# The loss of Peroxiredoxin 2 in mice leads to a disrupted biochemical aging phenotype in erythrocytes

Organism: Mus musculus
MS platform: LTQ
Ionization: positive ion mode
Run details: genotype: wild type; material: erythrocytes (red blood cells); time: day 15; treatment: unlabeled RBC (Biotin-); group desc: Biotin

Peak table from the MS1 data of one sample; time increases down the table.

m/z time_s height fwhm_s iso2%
603.8 238 1.5e4 2 -
404.2 238 1.2e4 3 -
624.7 238 1.1e4 2 -
402.3 238 1.9e4 4 -
190.1 238 6.4e4 4 -
218.0 238 5.7e4 5 -
227.1 238 5.0e4 3 -
222.0 238 4.8e4 3 -
224.1 238 3.2e4 22 -
512.1 238 1.2e4 2 -
422.5 238 1.1e4 3 -
186.1 239 8.3e4 8 -
471.1 239 5.4e4 2 13
519.0 239 3.5e4 3 -
511.3 239 3.3e4 2 -
518.3 239 2.7e4 2 -
440.2 239 1.2e4 3 -
221.1 239 2.0e4 8 -
238.1 239 1.1e4 14 -
377.2 240 1.2e4 3 -
246.1 240 2.0e4 14 -
282.3 240 1.3e4 3 -
329.9 240 2.6e4 13 -
408.3 240 1.7e4 12 -
333.1 240 1.5e4 2 -
336.3 240 1.3e4 7 -
533.5 241 3.4e4 2 -
520.3 241 1.6e4 4 -
411.5 241 5.9e4 3 -
540.2 241 2.7e4 2 -
353.5 241 1.2e4 2 -
540.9 242 2.7e4 2 -
296.3 242 1.4e4 5 -
475.8 242 6.4e4 2 -
337.0 243 1.4e4 8 -
562.2 244 2.5e4 2 -
563.0 244 1.8e4 1 -
805.2 244 1.6e4 9 -
413.4 244 1.1e4 6 -
556.1 244 1.1e4 2 -
312.3 244 1.9e4 8 -
254.1 244 2.6e4 2 -
474.6 244 1.6e4 2 -
476.2 244 1.4e4 3 -
268.1 245 2.0e4 4 -
398.1 245 1.2e4 3 -
577.5 245 2.6e4 3 -
810.4 245 2.4e4 5 -
306.1 245 1.3e4 5 -
478.4 246 5.4e4 2 -
126.2 246 1.7e4 38 -
584.4 246 2.9e4 2 -
141.2 246 2.0e4 8 -
293.1 246 1.2e4 4 -
410.6 247 4.1e4 5 -
155.1 247 3.4e4 52 -
332.2 247 1.6e4 4 -
333.2 247 1.6e4 2 -
266.1 247 1.2e4 4 -
599.6 247 1.4e4 2 -
356.1 248 5.0e4 2 23
606.3 248 1.9e4 2 -
813.1 248 1.5e4 5 -
411.1 248 6.6e4 17 -
329.2 248 3.5e4 2 -
607.3 248 1.5e4 2 -
804.7 248 1.3e4 4 -
216.1 249 3.4e4 6 -
270.1 249 2.7e4 2 -
292.1 249 1.4e4 3 -
142.2 249 1.2e4 27 -
129.1 249 5.5e4 95 -
104.2 250 7.2e4 2 -
811.0 250 5.0e4 15 -
331.2 250 3.6e4 3 -
453.9 250 2.7e4 18 -
259.2 250 2.1e4 2 -
433.2 250 1.5e4 3 -
368.3 250 1.3e4 2 -
363.1 250 1.3e4 2 -
132.2 250 1.8e4 20 -
305.2 250 1.5e4 4 -
367.4 250 1.1e4 3 -
233.2 251 2.7e4 12 -
327.1 251 1.5e4 7 -
317.2 251 1.4e4 3 -
605.3 251 1.2e4 3 -
403.3 251 1.2e4 3 -
277.3 251 1.2e4 5 -
194.2 251 7.3e4 4 -
218.1 251 5.8e4 3 -
255.0 251 3.9e4 3 -
253.2 251 2.7e4 3 -
226.1 251 2.6e4 3 -
406.4 251 2.3e4 1 -
405.5 251 2.1e4 1 -
805.3 251 1.6e4 9 -
610.6 251 1.5e4 2 -
606.6 251 1.4e4 2 -
386.4 251 1.1e4 3 -
